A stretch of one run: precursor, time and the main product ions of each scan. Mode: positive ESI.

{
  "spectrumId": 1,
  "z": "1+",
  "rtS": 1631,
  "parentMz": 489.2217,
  "mass": [105.0346, 117.0113, 147.0215, 165.0309, 195.0388, 227.8951, 251.8834, 321.0323, 377.0954, 378.0828, 407.2028, 433.1585, 489.2211],
  "y": [3, 5, 4, 2, 3, 2, 2, 28, 67, 2, 2, 47, 100]
}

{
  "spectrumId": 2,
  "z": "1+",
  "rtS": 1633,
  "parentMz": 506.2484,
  "mass": [225.1528, 252.1375, 365.3058, 433.4417, 447.3558, 448.2588, 450.4260, 458.7535, 461.3167, 478.4619, 485.9331, 487.8354, 488.7165, 489.4344],
  "y": [6, 8, 10, 10, 7, 7, 8, 9, 14, 8, 7, 20, 36, 100]
}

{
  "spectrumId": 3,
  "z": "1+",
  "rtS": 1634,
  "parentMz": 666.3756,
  "mass": [223.0532, 271.2078, 279.1169, 335.1809, 433.1580, 453.1271, 509.1899, 565.2535, 621.3161],
  "y": [3, 5, 9, 10, 4, 8, 36, 16, 100]
}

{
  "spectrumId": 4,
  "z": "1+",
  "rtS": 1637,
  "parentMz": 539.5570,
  "mass": [270.2330, 283.0975, 481.3911, 506.2242, 521.4341, 522.2585, 523.4160, 524.0952],
  "y": [100, 2, 3, 4, 10, 14, 68, 3]
}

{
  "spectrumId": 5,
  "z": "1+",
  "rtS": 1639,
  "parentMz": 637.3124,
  "mass": [337.0269, 393.0905, 469.1227, 525.1854, 581.2491, 637.3123],
  "y": [5, 15, 3, 32, 100, 17]
}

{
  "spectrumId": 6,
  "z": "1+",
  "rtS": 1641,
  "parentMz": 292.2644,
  "mass": [131.1455, 151.1518, 152.0619, 175.1681, 206.2302, 229.1847, 232.2706, 233.0245, 236.0075, 260.2667, 264.0872, 274.2499, 275.2136, 292.2642],
  "y": [8, 9, 11, 5, 7, 11, 7, 13, 7, 9, 22, 100, 79, 29]
}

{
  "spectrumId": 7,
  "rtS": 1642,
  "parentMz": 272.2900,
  "mass": [98.9770, 158.1556, 159.1590, 160.1622, 272.2875],
  "y": [1, 10, 14, 4, 100]
}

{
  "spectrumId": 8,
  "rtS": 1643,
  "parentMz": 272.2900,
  "mass": [158.1349, 159.1213, 160.1484, 173.1855, 230.2023, 254.2918],
  "y": [49, 100, 18, 4, 3, 3]
}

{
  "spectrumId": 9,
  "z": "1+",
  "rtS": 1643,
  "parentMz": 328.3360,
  "mass": [98.9852, 115.8979, 116.9694, 167.1729, 174.9921, 186.7747, 195.0380, 234.0399, 241.9202, 265.9957, 268.2661, 268.9514],
  "y": [100, 3, 14, 4, 6, 3, 45, 6, 3, 3, 12, 7]
}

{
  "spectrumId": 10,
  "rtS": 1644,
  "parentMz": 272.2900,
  "mass": [158.1690, 159.1718, 160.1231, 216.2056, 254.2159],
  "y": [72, 100, 18, 3, 3]
}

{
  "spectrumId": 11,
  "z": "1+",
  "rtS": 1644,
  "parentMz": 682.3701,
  "mass": [94.0591, 108.8991, 171.8917, 230.1786, 327.4058, 470.5678, 525.1870, 581.2492, 637.3113, 669.0952],
  "y": [5, 4, 5, 6, 6, 5, 8, 100, 74, 5]
}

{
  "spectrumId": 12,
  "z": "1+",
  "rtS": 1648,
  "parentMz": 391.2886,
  "mass": [71.0875, 113.1484, 148.9725, 167.0367, 251.1529, 261.1106, 279.1514, 373.3214, 374.1541],
  "y": [7, 17, 33, 22, 4, 9, 100, 5, 2]
}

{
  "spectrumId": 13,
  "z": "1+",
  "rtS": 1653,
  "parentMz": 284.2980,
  "mass": [142.1662, 158.2016, 221.2516, 223.0189, 224.0954, 227.2782, 229.2176, 239.2422, 242.2879, 248.2547, 249.2674, 252.2639, 266.3030, 267.2907],
  "y": [16, 41, 9, 19, 12, 11, 14, 32, 20, 11, 24, 11, 100, 24]
}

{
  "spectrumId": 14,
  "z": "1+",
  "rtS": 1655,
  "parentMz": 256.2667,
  "mass": [118.1280, 126.1390, 130.1725, 135.0888, 144.1075, 168.0953, 180.0302, 196.1113, 212.1333, 213.2309, 224.2419, 228.2805, 238.2421, 239.1871],
  "y": [5, 6, 8, 7, 9, 12, 10, 16, 8, 5, 18, 23, 100, 12]
}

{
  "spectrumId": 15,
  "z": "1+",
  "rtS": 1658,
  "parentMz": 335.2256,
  "mass": [113.0978, 149.0117, 177.0886, 195.0703, 205.1115, 221.2273, 223.0124, 233.0659, 275.1064, 279.1757, 289.0864, 293.3096, 317.1890, 318.2318],
  "y": [8, 100, 9, 12, 93, 9, 46, 64, 11, 15, 10, 8, 89, 14]
}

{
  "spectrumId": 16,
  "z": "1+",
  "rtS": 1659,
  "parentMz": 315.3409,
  "mass": [147.1162, 159.1189, 187.1128, 199.1142, 227.8103, 254.2858, 255.2901, 269.1919, 269.2296, 272.2973, 273.3009, 297.2248, 297.3014, 311.9327],
  "y": [3, 3, 8, 3, 3, 4, 12, 3, 4, 13, 100, 6, 16, 3]
}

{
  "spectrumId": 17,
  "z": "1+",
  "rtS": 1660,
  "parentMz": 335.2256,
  "mass": [113.1500, 123.1462, 148.9911, 193.1198, 195.0862, 205.1435, 223.1450, 233.1214, 243.2560, 279.2480, 299.3062, 300.2807, 317.2709, 318.2426],
  "y": [9, 9, 60, 10, 21, 33, 23, 57, 7, 10, 10, 7, 100, 8]
}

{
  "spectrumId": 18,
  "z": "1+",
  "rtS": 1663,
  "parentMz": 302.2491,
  "mass": [141.1733, 228.2053, 230.1067, 240.2391, 241.2694, 242.2496, 257.2659, 260.2784, 270.1763, 273.0908, 274.2024, 283.3275, 284.2774, 285.2803],
  "y": [15, 18, 12, 71, 32, 15, 13, 12, 16, 12, 34, 37, 32, 100]
}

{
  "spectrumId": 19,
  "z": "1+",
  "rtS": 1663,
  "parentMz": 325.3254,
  "mass": [109.1021, 109.9227, 178.9585, 201.9522, 209.0102, 223.2329, 241.1697, 275.8120],
  "y": [100, 57, 48, 48, 46, 43, 56, 43]
}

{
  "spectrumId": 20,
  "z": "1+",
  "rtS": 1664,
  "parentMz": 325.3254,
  "mass": [123.1366, 153.1638, 165.1975, 227.2579, 249.2274, 267.2314, 269.2123, 279.3257, 280.2995, 281.3445, 283.3086, 293.2997, 307.3409, 308.3352],
  "y": [8, 9, 10, 7, 9, 10, 36, 24, 51, 8, 9, 10, 100, 38]
}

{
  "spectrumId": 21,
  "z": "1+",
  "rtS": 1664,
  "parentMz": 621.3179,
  "mass": [159.0822, 213.1659, 215.1451, 223.0540, 243.1767, 271.2083, 279.1171, 335.1802, 377.0952, 433.1584, 453.1273, 509.1899, 565.2538, 621.3161],
  "y": [3, 3, 8, 9, 3, 17, 15, 13, 3, 24, 10, 24, 4, 100]
}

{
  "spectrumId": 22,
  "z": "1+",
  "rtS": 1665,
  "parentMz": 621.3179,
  "mass": [215.1292, 241.1360, 271.1667, 279.0417, 335.1224, 433.1997, 453.1723, 509.2047, 565.2355],
  "y": [4, 6, 12, 3, 19, 14, 4, 40, 100]
}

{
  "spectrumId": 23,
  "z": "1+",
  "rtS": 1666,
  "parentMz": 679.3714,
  "mass": [356.8321, 374.3332, 401.0674, 531.4424, 549.5364, 559.5414, 594.5920, 621.4558, 623.2620, 659.1121, 661.3901, 662.6080, 665.1603, 669.1750],
  "y": [16, 16, 17, 13, 14, 13, 13, 69, 14, 18, 95, 100, 21, 17]
}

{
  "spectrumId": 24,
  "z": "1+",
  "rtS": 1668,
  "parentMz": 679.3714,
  "mass": [419.3190, 431.1103, 510.2241, 594.8591, 619.4794, 621.5204, 636.6073, 638.0931, 642.0605, 660.8535, 661.5263, 662.3979, 667.4688, 670.8038],
  "y": [40, 39, 37, 48, 38, 56, 53, 61, 52, 37, 90, 100, 65, 47]
}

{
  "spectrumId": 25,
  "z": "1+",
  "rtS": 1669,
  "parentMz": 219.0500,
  "mass": [77.0918, 107.1105, 123.1373, 134.9922, 137.0993, 141.0145, 149.0686, 157.1895, 159.0791, 161.1174, 163.2141, 178.0033, 190.1858, 201.1236],
  "y": [8, 39, 7, 23, 9, 100, 19, 11, 5, 8, 51, 4, 12, 29]
}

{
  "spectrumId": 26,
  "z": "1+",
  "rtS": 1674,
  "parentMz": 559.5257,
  "mass": [196.0513, 227.0606, 280.2541, 365.1788, 387.2880, 447.4586, 475.2259, 477.3444, 485.0466, 499.2664, 513.4358, 524.3995, 541.5266, 542.5011],
  "y": [23, 25, 83, 25, 27, 39, 27, 25, 59, 57, 25, 51, 91, 100]
}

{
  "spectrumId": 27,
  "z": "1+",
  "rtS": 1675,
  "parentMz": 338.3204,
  "mass": [123.0502, 240.2779, 250.2031, 263.2835, 291.2628, 293.1917, 294.2098, 295.9988, 297.0680, 303.2560, 305.0424, 306.2366, 320.3079, 321.2710],
  "y": [8, 9, 5, 7, 6, 13, 5, 7, 5, 31, 7, 11, 39, 100]
}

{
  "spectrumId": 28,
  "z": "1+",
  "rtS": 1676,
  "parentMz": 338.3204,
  "mass": [121.0664, 198.2140, 199.0772, 251.2358, 252.9349, 254.2351, 278.2382, 279.2349, 302.1310, 303.3185, 306.0968, 320.3142, 321.2547, 322.1327],
  "y": [7, 8, 7, 9, 7, 6, 14, 9, 12, 21, 11, 73, 100, 8]
}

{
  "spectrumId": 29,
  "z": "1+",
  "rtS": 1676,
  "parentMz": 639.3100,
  "mass": [337.0267, 338.0303, 339.0320, 393.0899, 394.0939, 395.0952, 470.1245, 471.1280, 525.1873, 526.1891, 527.1912, 582.2520, 583.2548, 639.3170],
  "y": [3, 3, 2, 5, 10, 8, 2, 3, 2, 14, 30, 21, 100, 15]
}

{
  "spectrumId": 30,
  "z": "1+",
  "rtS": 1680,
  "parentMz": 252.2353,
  "mass": [98.0272, 136.0698, 139.1853, 141.0866, 174.1384, 175.0064, 176.1448, 177.1297, 193.1612, 207.1464, 211.0256, 229.0224, 234.1544, 235.1571],
  "y": [5, 6, 4, 9, 7, 18, 9, 14, 11, 13, 10, 7, 100, 19]
}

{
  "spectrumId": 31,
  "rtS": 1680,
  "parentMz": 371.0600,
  "mass": [116.9693, 159.0167, 192.8998, 195.0383, 268.9526, 311.0002, 329.0107, 353.0477, 371.0583],
  "y": [14, 3, 2, 100, 8, 10, 12, 4, 7]
}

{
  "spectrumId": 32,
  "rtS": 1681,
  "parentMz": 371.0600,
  "mass": [128.9897, 147.0707, 194.9605, 241.1501, 259.0701, 268.8623, 286.9922, 294.9855, 309.2542, 310.9695, 328.9365, 329.8718, 353.2193, 355.0341],
  "y": [3, 4, 27, 5, 16, 6, 3, 13, 5, 14, 100, 4, 21, 98]
}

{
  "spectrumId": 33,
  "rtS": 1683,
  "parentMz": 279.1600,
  "mass": [199.9292, 212.9816],
  "y": [95, 100]
}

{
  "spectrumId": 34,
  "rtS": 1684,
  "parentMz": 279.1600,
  "mass": [81.1067, 109.1448, 133.0773, 163.0606, 169.0564, 201.1672, 208.2429, 219.2158, 221.2771, 223.1890, 243.2359, 261.1694, 262.1385, 263.2213],
  "y": [4, 9, 5, 6, 11, 5, 5, 24, 10, 23, 53, 100, 29, 31]
}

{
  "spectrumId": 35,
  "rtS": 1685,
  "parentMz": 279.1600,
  "mass": [111.0254, 139.0755, 149.1745, 153.1456, 169.1472, 171.2217, 179.2325, 222.1471, 223.2045, 233.2163, 234.1321, 237.0856, 261.2435, 263.1926],
  "y": [10, 16, 15, 7, 20, 10, 9, 12, 40, 21, 20, 20, 100, 16]
}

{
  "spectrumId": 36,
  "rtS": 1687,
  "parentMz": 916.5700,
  "mass": [309.2830, 335.3277, 353.1866, 581.4155, 591.5653, 637.3866, 660.5056, 678.6548, 831.4805, 832.2113, 854.4565, 889.5400, 898.6254, 899.5856],
  "y": [35, 5, 9, 9, 6, 100, 12, 4, 4, 5, 4, 4, 7, 69]
}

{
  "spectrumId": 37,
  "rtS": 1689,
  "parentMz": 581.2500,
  "mass": [147.1182, 239.0489, 295.1124, 337.0269, 393.0905, 469.1222, 525.1853, 581.2490],
  "y": [1, 1, 1, 6, 13, 5, 48, 100]
}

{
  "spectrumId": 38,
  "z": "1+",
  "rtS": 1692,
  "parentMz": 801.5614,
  "mass": [203.0978, 219.1697, 536.5650, 545.4055, 546.4569, 558.5908, 573.6265, 715.4308, 741.5662, 757.8007, 765.5814, 782.3137, 783.4360, 784.5579],
  "y": [8, 100, 6, 30, 9, 6, 8, 5, 6, 6, 9, 15, 31, 49]
}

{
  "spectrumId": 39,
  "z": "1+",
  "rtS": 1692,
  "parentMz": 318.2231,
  "mass": [178.0601, 217.7586, 241.7700, 270.7867, 273.9038],
  "y": [90, 88, 98, 100, 90]
}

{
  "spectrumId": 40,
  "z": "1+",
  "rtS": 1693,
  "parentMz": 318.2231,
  "mass": [137.0526, 157.1354, 163.0142, 199.1902, 209.0370, 214.0545, 263.1551, 273.2728, 274.1533, 276.3201, 283.3157, 300.0768, 301.1049, 313.2128],
  "y": [9, 12, 10, 25, 11, 11, 31, 25, 9, 15, 20, 49, 100, 11]
}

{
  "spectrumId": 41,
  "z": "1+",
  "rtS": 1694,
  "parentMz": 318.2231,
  "mass": [131.0922, 146.0959, 195.0408, 206.8464, 249.2222, 254.2166, 258.0914, 263.1559, 272.3249, 274.2144, 283.3130, 287.0516, 290.2057, 301.1437],
  "y": [19, 16, 36, 16, 17, 27, 31, 40, 33, 26, 67, 25, 52, 100]
}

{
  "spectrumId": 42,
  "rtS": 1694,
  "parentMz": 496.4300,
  "mass": [97.1025, 99.1189, 111.1177, 117.0924, 133.0873, 177.1140, 189.9458, 239.1520, 283.1776, 285.2802, 329.3040, 411.1495, 474.3582, 479.3993],
  "y": [5, 3, 3, 4, 100, 35, 3, 4, 29, 8, 3, 3, 3, 19]
}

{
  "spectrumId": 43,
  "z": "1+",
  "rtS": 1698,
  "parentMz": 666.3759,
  "mass": [215.1461, 223.0536, 271.2084, 279.1176, 335.1805, 433.1601, 453.1284, 509.1908, 565.2531, 621.3166],
  "y": [3, 3, 8, 8, 11, 5, 5, 41, 16, 100]
}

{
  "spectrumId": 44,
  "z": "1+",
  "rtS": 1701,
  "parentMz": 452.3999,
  "mass": [101.1149, 133.0870, 151.0990, 152.9320, 177.1141, 187.8833, 223.0536, 239.1507, 241.0637, 279.1161, 336.1021, 397.0664, 425.0343, 435.3692],
  "y": [5, 100, 12, 7, 24, 7, 48, 30, 21, 8, 6, 20, 7, 10]
}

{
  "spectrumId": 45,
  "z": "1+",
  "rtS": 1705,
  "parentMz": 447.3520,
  "mass": [85.1166, 99.1359, 149.0508, 209.2554, 283.1796, 289.1901, 307.1856, 341.2592, 342.9973, 403.4020, 429.4052, 430.4998, 431.2193, 439.0463],
  "y": [19, 15, 7, 6, 12, 100, 39, 6, 6, 10, 31, 28, 59, 12]
}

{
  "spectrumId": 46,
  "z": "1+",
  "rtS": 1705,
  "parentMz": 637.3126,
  "mass": [337.0273, 393.0909, 469.1234, 525.1859, 581.2498, 637.3129],
  "y": [5, 14, 3, 32, 100, 16]
}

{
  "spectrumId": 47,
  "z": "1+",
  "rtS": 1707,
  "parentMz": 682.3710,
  "mass": [393.0856, 525.1823, 581.2486, 637.3117],
  "y": [2, 15, 100, 60]
}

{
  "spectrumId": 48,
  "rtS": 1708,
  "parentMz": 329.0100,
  "mass": [98.9853, 174.9940, 176.9909, 195.0379, 251.0019, 253.0001, 268.2663],
  "y": [100, 25, 13, 14, 2, 5, 7]
}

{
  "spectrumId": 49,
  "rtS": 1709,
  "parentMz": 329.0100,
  "mass": [98.9493, 174.9701, 176.9474, 195.1089, 250.9668, 251.9516, 252.9409, 255.2336, 268.2516, 269.1917, 297.2663, 311.0490],
  "y": [3, 14, 4, 2, 60, 2, 100, 3, 15, 3, 2, 16]
}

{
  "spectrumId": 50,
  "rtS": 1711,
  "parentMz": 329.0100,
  "mass": [99.0315, 175.0130, 176.9286, 250.9504, 251.8795, 252.9778, 255.1663, 268.2617, 269.1753, 311.2651],
  "y": [2, 6, 6, 50, 3, 100, 6, 15, 2, 12]
}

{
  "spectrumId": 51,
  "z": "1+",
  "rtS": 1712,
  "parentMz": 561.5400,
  "mass": [227.2555, 255.1954, 263.2223, 280.1754, 283.2842, 410.2920, 487.4208, 504.5371, 515.4055, 516.9001, 543.4957, 544.3962, 552.3302, 552.9595],
  "y": [12, 31, 14, 46, 24, 11, 17, 13, 12, 37, 100, 16, 24, 12]
}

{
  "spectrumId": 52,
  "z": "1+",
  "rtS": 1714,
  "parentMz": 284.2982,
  "mass": [95.0884, 125.1113, 158.1236, 167.1850, 172.1332, 222.9545, 228.1398, 239.3040, 247.2137, 248.2818, 249.1796, 256.2017, 266.2563, 267.1908],
  "y": [5, 6, 19, 7, 58, 6, 6, 5, 5, 25, 66, 28, 52, 100]
}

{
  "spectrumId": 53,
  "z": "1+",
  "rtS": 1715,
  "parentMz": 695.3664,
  "mass": [417.3863, 421.2625, 525.1577, 609.9514, 613.3335, 635.5594, 639.4797, 651.0669, 652.1228, 663.3786, 665.2703, 674.0444, 677.2961, 678.1280],
  "y": [27, 19, 18, 59, 21, 47, 18, 25, 36, 23, 28, 24, 100, 49]
}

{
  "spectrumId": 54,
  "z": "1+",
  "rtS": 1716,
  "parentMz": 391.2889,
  "mass": [89.0984, 113.1411, 133.0625, 148.9952, 167.0151, 177.1683, 195.0642, 251.0261, 261.1242, 279.1483, 285.2949, 333.2697, 373.4479, 374.2973],
  "y": [7, 15, 6, 33, 21, 7, 29, 18, 10, 100, 8, 3, 7, 5]
}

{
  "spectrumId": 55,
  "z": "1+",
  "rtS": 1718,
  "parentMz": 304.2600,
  "mass": [119.1037, 149.0698, 163.1351, 169.0354, 173.2223, 221.1578, 241.0192, 242.1349, 247.1353, 260.3092, 262.3095, 268.2878, 286.1228, 287.2182],
  "y": [9, 10, 13, 20, 15, 11, 14, 10, 10, 25, 12, 100, 77, 47]
}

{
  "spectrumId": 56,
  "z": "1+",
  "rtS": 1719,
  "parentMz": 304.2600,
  "mass": [81.1113, 179.1222, 192.0824, 195.9608, 204.1828, 234.2596, 246.2171, 248.1191, 258.2361, 261.2745, 262.2100, 269.1968, 286.1893, 287.2146],
  "y": [10, 10, 21, 11, 17, 13, 52, 33, 65, 49, 24, 29, 85, 100]
}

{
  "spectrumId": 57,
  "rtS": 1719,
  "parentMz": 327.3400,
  "mass": [98.9854, 174.9941, 251.0028],
  "y": [100, 39, 7]
}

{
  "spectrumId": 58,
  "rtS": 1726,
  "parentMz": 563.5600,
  "mass": [251.2074, 282.2608, 283.1091, 297.2597, 321.7956, 327.2755, 478.1302, 479.2305, 491.3716, 504.2656, 505.3168, 545.5786, 546.4584, 547.1290],
  "y": [6, 100, 5, 4, 4, 5, 4, 7, 5, 5, 8, 14, 6, 6]
}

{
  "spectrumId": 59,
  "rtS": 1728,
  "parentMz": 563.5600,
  "mass": [237.2656, 247.2318, 251.2856, 255.2596, 265.1199, 282.3004, 433.3801, 503.1070, 518.3553, 527.8878, 537.4368, 545.3406, 546.1790, 546.8708],
  "y": [6, 4, 3, 8, 4, 100, 3, 2, 4, 4, 3, 9, 10, 12]
}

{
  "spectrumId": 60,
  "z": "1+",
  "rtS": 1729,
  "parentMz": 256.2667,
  "mass": [137.0438, 142.1562, 158.1442, 168.1483, 171.9257, 191.2147, 196.0816, 200.0104, 208.0681, 211.1487, 224.2545, 228.2674, 238.1655, 239.0738],
  "y": [10, 14, 20, 11, 13, 18, 12, 10, 11, 25, 46, 38, 100, 38]
}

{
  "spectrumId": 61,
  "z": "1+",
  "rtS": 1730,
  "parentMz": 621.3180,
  "mass": [159.0824, 213.1658, 215.1453, 223.0542, 243.1767, 271.2085, 279.1173, 335.1805, 377.0954, 433.1586, 453.1275, 509.1904, 565.2534, 621.3165],
  "y": [3, 3, 9, 9, 3, 17, 14, 13, 3, 24, 11, 24, 4, 100]
}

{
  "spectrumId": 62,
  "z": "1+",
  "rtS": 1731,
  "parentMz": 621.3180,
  "mass": [215.0951, 241.1688, 271.1826, 279.1025, 335.1408, 433.1536, 453.2329, 509.2096, 565.2415, 566.1537],
  "y": [4, 7, 12, 6, 20, 14, 5, 41, 100, 3]
}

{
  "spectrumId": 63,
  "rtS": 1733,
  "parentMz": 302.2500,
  "mass": [115.1506, 153.1118, 194.0427, 223.0687, 228.1885, 231.1726, 240.2467, 241.3049, 242.1247, 246.0377, 257.2696, 267.2879, 284.2301, 285.2823],
  "y": [9, 11, 12, 9, 26, 6, 26, 26, 7, 11, 11, 8, 43, 100]
}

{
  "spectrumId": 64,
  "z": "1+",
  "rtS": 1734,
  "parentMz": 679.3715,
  "mass": [345.2276, 401.1341, 469.6986, 491.3324, 528.8421, 583.7146, 605.4269, 623.1428, 634.6048, 636.2001, 643.4097, 644.0594, 662.5734, 669.9690],
  "y": [20, 38, 21, 32, 27, 47, 26, 43, 20, 37, 23, 28, 100, 48]
}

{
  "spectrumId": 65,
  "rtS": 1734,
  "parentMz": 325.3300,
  "mass": [96.9479, 105.9972, 109.1027, 111.1185, 202.7585, 288.7681, 289.2970],
  "y": [53, 50, 100, 88, 64, 61, 83]
}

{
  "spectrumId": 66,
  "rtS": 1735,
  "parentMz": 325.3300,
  "mass": [149.1816, 179.1630, 251.2149, 265.1868, 267.3284, 269.2205, 279.1519, 280.3042, 283.2316, 289.2937, 290.2274, 297.3043, 307.3028, 308.2942],
  "y": [6, 5, 8, 15, 7, 4, 5, 12, 6, 29, 4, 5, 100, 4]
}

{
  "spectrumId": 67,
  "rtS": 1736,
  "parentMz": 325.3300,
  "mass": [80.9996, 149.1576, 151.1467, 193.2205, 205.2478, 237.1764, 266.0927, 267.2790, 275.3204, 279.2278, 280.1971, 290.2220, 307.2780, 308.2704],
  "y": [7, 11, 12, 13, 7, 10, 7, 12, 8, 10, 26, 8, 100, 11]
}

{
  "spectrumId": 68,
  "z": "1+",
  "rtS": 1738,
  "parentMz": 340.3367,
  "mass": [177.2151, 215.2710, 226.1436, 251.1029, 255.2800, 270.3167, 281.2708, 284.1784, 305.3185, 309.3049, 310.3670, 313.2477, 322.2742, 324.3718],
  "y": [5, 5, 7, 7, 4, 5, 8, 6, 6, 8, 6, 9, 100, 9]
}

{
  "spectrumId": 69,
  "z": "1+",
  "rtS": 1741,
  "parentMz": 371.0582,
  "mass": [129.1024, 147.0533, 195.0174, 203.1104, 237.1454, 259.2112, 269.0444, 287.1320, 295.0813, 311.0254, 329.0248, 353.2812, 354.3514, 355.1098],
  "y": [3, 6, 20, 4, 3, 10, 4, 3, 10, 8, 100, 28, 3, 80]
}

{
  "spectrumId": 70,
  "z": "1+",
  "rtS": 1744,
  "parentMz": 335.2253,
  "mass": [148.9995, 177.1457, 195.1632, 205.0542, 223.1360, 233.0350, 251.1905, 259.1898, 261.1624, 265.2211, 291.2607, 317.2859, 318.2258, 335.2239],
  "y": [26, 12, 10, 18, 16, 100, 16, 11, 13, 10, 17, 96, 11, 13]
}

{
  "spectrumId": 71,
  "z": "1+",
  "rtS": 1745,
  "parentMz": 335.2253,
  "mass": [149.0489, 177.1182, 205.1241, 223.0543, 233.1611, 237.2235, 251.1721, 271.2630, 278.2612, 291.2003, 293.2766, 303.2867, 317.3506, 319.2098],
  "y": [26, 11, 9, 10, 79, 7, 25, 7, 7, 8, 8, 10, 100, 7]
}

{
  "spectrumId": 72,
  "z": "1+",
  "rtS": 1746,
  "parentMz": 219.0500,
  "mass": [77.0452, 121.0847, 135.1260, 137.1148, 140.9946, 145.1062, 149.1754, 159.0344, 163.0894, 173.0221, 191.1376, 192.0128, 201.1450],
  "y": [4, 10, 22, 13, 100, 10, 15, 6, 37, 2, 7, 6, 25]
}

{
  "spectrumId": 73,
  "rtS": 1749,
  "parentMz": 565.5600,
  "mass": [178.9591, 241.1453, 271.2443, 279.1917, 282.2669, 283.3319, 284.3297, 309.1496, 335.1927, 453.1769, 509.1660, 520.5927, 547.4594, 548.4929],
  "y": [17, 9, 12, 9, 46, 37, 22, 12, 13, 8, 100, 8, 17, 35]
}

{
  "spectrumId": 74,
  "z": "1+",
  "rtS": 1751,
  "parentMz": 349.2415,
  "mass": [99.0827, 141.1714, 148.9904, 191.0310, 209.1876, 233.1350, 247.1225, 251.2139, 289.2468, 291.2185, 305.1593, 313.2199, 331.3131, 332.3111],
  "y": [38, 30, 100, 58, 22, 81, 51, 30, 67, 23, 20, 18, 66, 28]
}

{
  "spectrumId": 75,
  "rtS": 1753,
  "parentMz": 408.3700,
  "mass": [123.1596, 220.2063, 251.1051, 255.2277, 296.1133, 310.2101, 345.0877, 347.1907, 348.2419, 349.2909, 363.2831, 390.3765, 391.4335, 394.2854],
  "y": [4, 5, 4, 5, 4, 5, 6, 3, 12, 5, 52, 28, 100, 5]
}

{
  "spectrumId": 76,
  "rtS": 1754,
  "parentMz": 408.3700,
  "mass": [251.1542, 256.9208, 268.1878, 296.2631, 320.3901, 334.1974, 348.2227, 349.1885, 362.4438, 363.3186, 390.3141, 391.3237, 392.1115, 399.7578],
  "y": [3, 3, 3, 5, 3, 5, 16, 5, 4, 34, 31, 100, 5, 12]
}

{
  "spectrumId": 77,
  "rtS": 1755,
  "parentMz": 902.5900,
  "mass": [339.2808, 577.6332, 601.7988, 603.7216, 622.8104, 631.7070, 664.3055, 703.5875, 817.6583, 832.5513, 844.8423, 867.8676, 884.5865, 886.1963],
  "y": [4, 6, 7, 100, 11, 5, 5, 5, 6, 6, 12, 8, 12, 7]
}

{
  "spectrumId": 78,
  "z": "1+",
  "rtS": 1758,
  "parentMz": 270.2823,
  "mass": [82.0469, 158.1250, 159.0952, 164.1329, 185.1230, 210.2415, 211.1644, 214.1778, 227.1999, 234.2503, 238.2625, 252.1450, 253.2124, 262.0552],
  "y": [4, 100, 4, 4, 5, 13, 5, 16, 4, 4, 34, 66, 46, 6]
}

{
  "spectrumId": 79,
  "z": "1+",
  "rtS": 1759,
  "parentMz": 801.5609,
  "mass": [203.1761, 219.1117, 504.3913, 544.5538, 545.5746, 559.6276, 572.5922, 573.7200, 717.0405, 728.4807, 741.6626, 782.8577, 783.7098, 784.5266],
  "y": [5, 100, 5, 11, 18, 9, 5, 8, 9, 5, 7, 6, 12, 26]
}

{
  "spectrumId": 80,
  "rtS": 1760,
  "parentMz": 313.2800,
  "mass": [83.1162, 109.1047, 123.1368, 125.0607, 137.1535, 200.1143, 201.0826, 205.0413, 239.2285, 253.2533, 257.2144, 267.2469, 281.1752, 295.1561],
  "y": [32, 25, 15, 13, 19, 23, 49, 14, 96, 26, 100, 21, 60, 53]
}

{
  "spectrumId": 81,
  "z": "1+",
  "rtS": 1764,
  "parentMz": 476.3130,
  "mass": [125.0889, 301.2874, 355.0348, 364.1821, 380.1076, 399.4154, 411.4136, 416.2060, 431.3900, 440.4335, 441.4576, 458.3422, 459.2959, 460.0790],
  "y": [6, 5, 7, 7, 4, 6, 5, 5, 6, 4, 6, 36, 100, 6]
}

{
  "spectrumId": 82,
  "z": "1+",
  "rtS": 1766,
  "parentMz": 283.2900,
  "mass": [156.1363, 164.1980, 178.1940, 199.2082, 227.2813, 247.2479, 248.2357, 265.2780, 266.2694],
  "y": [2, 2, 2, 3, 2, 8, 56, 13, 100]
}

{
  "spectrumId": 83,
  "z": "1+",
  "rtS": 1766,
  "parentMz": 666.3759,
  "mass": [215.1443, 223.0535, 271.2084, 279.1170, 335.1799, 433.1573, 453.1277, 509.1898, 565.2530, 621.3160],
  "y": [3, 2, 5, 8, 9, 4, 6, 33, 16, 100]
}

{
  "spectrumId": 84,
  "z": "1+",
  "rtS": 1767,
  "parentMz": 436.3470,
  "mass": [98.9852, 133.0867, 155.8987, 167.0023, 173.0140, 192.9589, 195.1250, 210.9530, 212.9475, 223.7664, 251.0498, 389.1689, 402.3000, 415.7688],
  "y": [100, 6, 25, 6, 6, 5, 6, 10, 11, 4, 8, 5, 4, 5]
}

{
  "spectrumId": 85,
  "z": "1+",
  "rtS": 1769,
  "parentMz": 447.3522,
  "mass": [99.0762, 141.1618, 148.9184, 289.0606, 307.2630, 335.2808, 349.3398, 384.3845, 387.1510, 388.2371, 403.3247, 429.3385, 430.4565, 431.1309],
  "y": [10, 67, 6, 57, 22, 5, 4, 4, 11, 4, 4, 47, 14, 100]
}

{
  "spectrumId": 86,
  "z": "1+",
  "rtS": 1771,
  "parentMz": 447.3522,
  "mass": [85.1015, 141.1547, 289.1818, 303.1316, 307.2052, 314.1380, 383.1793, 391.2693, 411.6779, 425.4713, 427.0692, 429.3031, 430.2393, 431.1392],
  "y": [27, 72, 92, 9, 30, 16, 8, 9, 9, 10, 7, 50, 33, 100]
}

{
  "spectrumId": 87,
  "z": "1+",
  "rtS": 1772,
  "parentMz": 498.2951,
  "mass": [152.1134, 190.1809, 216.9593, 313.2512, 372.9776, 417.2119, 435.3748, 452.4142, 453.4278, 462.4039, 463.2866, 480.2712, 481.3023, 489.7337],
  "y": [7, 7, 100, 14, 6, 7, 14, 8, 16, 9, 13, 83, 55, 6]
}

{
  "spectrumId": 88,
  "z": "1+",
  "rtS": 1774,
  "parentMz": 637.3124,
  "mass": [337.0270, 393.0905, 469.1228, 525.1855, 581.2491, 637.3123],
  "y": [5, 15, 3, 32, 100, 17]
}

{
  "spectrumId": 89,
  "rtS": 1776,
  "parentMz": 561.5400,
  "mass": [255.2526, 280.1938, 399.4677, 403.4111, 451.5179, 501.4451, 505.3863, 518.2589, 525.5247, 543.5299, 544.3239, 545.0128, 552.8026, 557.4465],
  "y": [16, 23, 12, 15, 12, 14, 15, 20, 19, 100, 17, 19, 15, 11]
}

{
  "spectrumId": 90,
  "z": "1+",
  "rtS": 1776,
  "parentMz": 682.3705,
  "mass": [98.8830, 101.9404, 136.0230, 152.9595, 222.9467, 269.7249, 291.2188, 302.3609, 366.3575, 431.0903, 525.1810, 581.2480, 637.3121],
  "y": [5, 4, 4, 4, 5, 4, 4, 4, 4, 4, 17, 100, 50]
}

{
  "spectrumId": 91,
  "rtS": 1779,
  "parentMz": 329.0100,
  "mass": [98.9852, 174.9939, 176.9911, 195.0380, 252.9993, 268.2664, 268.9516],
  "y": [100, 29, 12, 18, 4, 10, 3]
}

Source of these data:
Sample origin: Mus musculus
Mass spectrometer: LTQ Orbitrap Velos
Preparation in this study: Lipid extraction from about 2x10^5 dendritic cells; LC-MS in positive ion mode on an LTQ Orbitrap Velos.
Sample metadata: time: 8 h; treatment: West Nile virus wild type (WNV-NY); method: lipidomics, positive mode, LTQ Orbitrap Velos; material: dendritic cells
Study: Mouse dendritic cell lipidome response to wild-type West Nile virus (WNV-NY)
